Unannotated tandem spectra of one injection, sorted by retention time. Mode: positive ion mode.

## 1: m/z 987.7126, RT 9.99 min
117.0909 10
157.1015 7
331.1989 6
447.2870 11
621.4124 11
679.4625 8
737.4982 8
795.5389 7
853.5758 10
965.6655 8
984.7242 11
985.7344 6
986.1912 21
987.7128 100

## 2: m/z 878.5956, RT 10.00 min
117.0918 11
215.1679 6
313.2025 6
365.1312 7
371.2431 7
429.2830 7
855.5994 17
856.0904 6
874.1071 9
874.6072 20
875.1206 11
876.1104 13
876.6232 24
878.5997 100

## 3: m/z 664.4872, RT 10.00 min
81.0290 50
117.0893 100
175.1326 61
186.1230 95
215.1451 45
244.1710 68
267.1774 66
389.2516 66
409.2672 38
438.2893 61
447.2948 48
467.3121 43
505.3336 70
621.4223 39

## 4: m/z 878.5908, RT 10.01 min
99.0799 7
337.1029 18
855.6042 19
856.0980 9
874.1019 9
874.6078 31
875.1105 12
875.2684 7
875.6135 7
875.9194 9
876.1132 30
876.4555 7
876.6149 23
878.5892 100

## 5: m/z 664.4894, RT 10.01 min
81.0293 56
101.0935 45
117.0892 100
244.1630 40
247.8276 44
267.1769 51
273.1867 41
305.8741 48
389.2514 40
447.2910 44
467.3127 42
505.3309 40
563.3777 54
621.4175 41

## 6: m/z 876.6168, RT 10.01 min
157.1172 27
337.1064 28
348.7699 11
409.2670 13
826.5690 22
855.5854 28
856.0782 19
856.6133 17
872.5821 66
873.0775 72
873.6000 91
874.1040 100
874.6076 75
876.6180 40

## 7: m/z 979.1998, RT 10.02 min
87.0436 34
99.0774 40
117.0900 100
175.1316 43
215.1390 28
233.1720 54
244.1653 54
302.2091 42
389.2661 30
679.4566 29
795.5463 51
974.6602 45
975.1607 73
976.1734 34

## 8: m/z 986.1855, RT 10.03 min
99.0790 35
117.0900 39
175.1309 34
233.1741 33
389.2531 47
447.2928 34
563.3759 34
679.4552 39
737.5015 51
795.5463 70
796.5414 36
853.5948 39
983.6989 35
986.1893 100

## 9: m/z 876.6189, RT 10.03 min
157.1190 14
217.1090 14
337.0986 11
375.2628 10
559.5344 12
855.6003 31
856.0985 15
872.5872 37
873.0778 59
873.5895 100
874.1042 66
874.5988 46
875.1032 16
876.6266 66

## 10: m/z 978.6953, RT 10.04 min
87.0420 43
99.0786 48
101.0954 43
115.0734 34
117.0897 78
175.1300 51
215.1473 56
244.1648 49
273.1838 31
302.2072 39
331.2328 32
974.6674 73
975.1612 100
975.6722 59

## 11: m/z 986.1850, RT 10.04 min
87.0421 77
99.0789 25
117.0891 33
175.1314 31
447.2913 26
505.3327 33
563.3793 35
621.4108 29
679.4599 57
737.4929 50
795.5403 54
853.5975 40
966.1555 50
986.1929 100

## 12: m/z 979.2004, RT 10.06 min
87.0420 100
101.0946 54
117.0870 89
175.1337 62
233.1740 37
273.1837 73
302.7124 40
360.2443 37
389.2558 43
447.2946 44
563.3734 36
621.4205 56
679.4524 46
853.5820 47

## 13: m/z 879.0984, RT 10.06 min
99.0797 13
217.1053 6
643.4342 7
784.1995 7
855.5893 13
856.0813 9
860.9288 5
874.5916 8
876.1213 14
876.3153 6
876.6140 19
877.1283 19
877.5866 9
879.0974 100

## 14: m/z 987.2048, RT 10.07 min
87.0416 21
175.1314 20
389.2472 17
621.4207 19
679.4618 22
737.4943 30
795.5545 19
911.6163 12
965.6552 16
966.1624 17
966.6597 12
984.2186 11
984.7144 12
987.2040 100

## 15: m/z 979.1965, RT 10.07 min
87.0421 39
115.0746 23
117.0889 51
157.1213 21
175.1315 100
186.1240 34
233.1775 23
360.2521 27
447.2964 20
621.4122 25
679.4548 22
737.5034 34
795.5472 23
853.6017 24

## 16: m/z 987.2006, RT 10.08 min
87.0423 23
117.0903 13
233.1726 8
505.3279 10
621.4232 12
679.4607 16
737.5036 12
795.5384 10
911.6248 9
983.6978 9
984.1972 9
984.7277 11
985.2314 8
987.2070 100

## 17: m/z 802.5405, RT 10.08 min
87.0424 31
117.0893 16
200.1144 10
215.1440 14
783.5529 21
783.8824 23
784.2004 17
784.5374 30
795.5540 13
799.2073 12
799.9003 10
800.5722 42
800.8795 47
802.5373 100

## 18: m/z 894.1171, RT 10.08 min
87.0430 15
346.2419 11
629.2141 12
729.0069 11
783.5416 13
830.4089 10
842.2587 11
890.3970 10
890.6258 10
891.1384 14
891.6476 19
892.1467 21
892.2595 16
894.1233 100

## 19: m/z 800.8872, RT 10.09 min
88.0474 47
215.1107 41
301.2305 40
337.1046 39
655.9180 45
770.5093 41
783.5261 57
783.8801 73
784.2169 51
784.5422 64
798.5627 45
798.8694 55
799.2150 80
800.8812 100

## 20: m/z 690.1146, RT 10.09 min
117.0893 18
337.1050 22
667.3735 18
667.4531 81
667.7962 80
668.1214 100
668.4520 40
668.7917 58
686.4427 91
686.8099 68
687.1299 93
687.4498 72
687.4802 71
687.8081 27

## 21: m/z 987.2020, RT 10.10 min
87.0421 12
99.0788 10
175.1319 10
447.2939 8
621.4166 8
679.4711 13
737.5039 10
738.5081 8
795.5414 14
911.6277 11
965.6624 9
966.1640 7
984.7303 8
987.2064 100

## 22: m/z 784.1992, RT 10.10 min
117.0894 6
267.1788 4
438.2849 6
467.3117 4
496.3384 4
496.8335 4
525.3525 4
525.8527 4
554.3750 5
737.5073 5
781.8916 14
782.2233 18
782.5548 15
784.2105 100

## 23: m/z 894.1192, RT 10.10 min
87.0411 7
99.0821 8
157.1222 8
291.2170 6
337.1119 6
783.5511 6
808.0256 6
842.2645 7
843.0680 6
891.1459 14
891.6665 14
891.9207 7
892.1460 7
894.1267 100

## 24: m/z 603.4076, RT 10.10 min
80.9489 9
215.1700 6
235.1651 5
293.2062 6
337.1108 6
365.1047 6
365.1337 8
366.1401 7
367.8260 6
455.2223 6
600.4267 9
601.4324 7
601.5338 14
603.4063 100

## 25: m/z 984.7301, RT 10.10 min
87.0429 73
99.0779 33
157.1199 47
447.2897 32
505.3346 100
563.3785 62
621.4213 49
679.4603 79
737.5035 68
795.5417 45
853.5744 52
911.6325 49
965.6561 57
984.7368 57

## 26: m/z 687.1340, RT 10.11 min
175.1313 9
233.1722 7
254.1791 7
337.0929 8
409.2746 8
667.4623 14
667.7899 23
668.1137 10
668.4776 10
683.4503 7
684.4409 9
685.1614 9
685.4393 100
687.1376 40

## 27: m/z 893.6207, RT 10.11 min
157.1219 7
273.1916 6
315.1927 5
667.4612 11
758.0221 6
783.5488 7
783.8622 6
794.1194 7
872.5981 6
883.6112 8
890.1489 7
891.1459 14
891.6365 15
893.6177 100

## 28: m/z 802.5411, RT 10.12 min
87.0430 24
291.2211 12
531.3141 14
783.5512 23
783.8682 22
784.2045 9
798.9004 15
799.1967 13
799.2483 10
799.5671 11
800.0173 13
800.5487 41
800.8956 28
802.5503 100

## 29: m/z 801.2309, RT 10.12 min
81.0283 28
87.0432 37
315.1976 24
337.1120 27
651.4308 22
777.5458 22
783.5325 37
784.2007 43
787.5471 35
797.0449 22
797.8887 34
799.2446 41
799.5538 35
801.2203 100

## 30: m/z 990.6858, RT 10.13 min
87.0411 3
117.0888 3
679.4622 5
737.4987 3
795.5424 4
911.6365 3
986.1915 3
986.6871 11
987.2084 28
987.7158 24
988.2159 19
988.6633 49
989.1678 45
990.6926 100

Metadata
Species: Homo sapiens
Acquired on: maXis
Sample: material: feces
Study: Danone fermentation study
Repository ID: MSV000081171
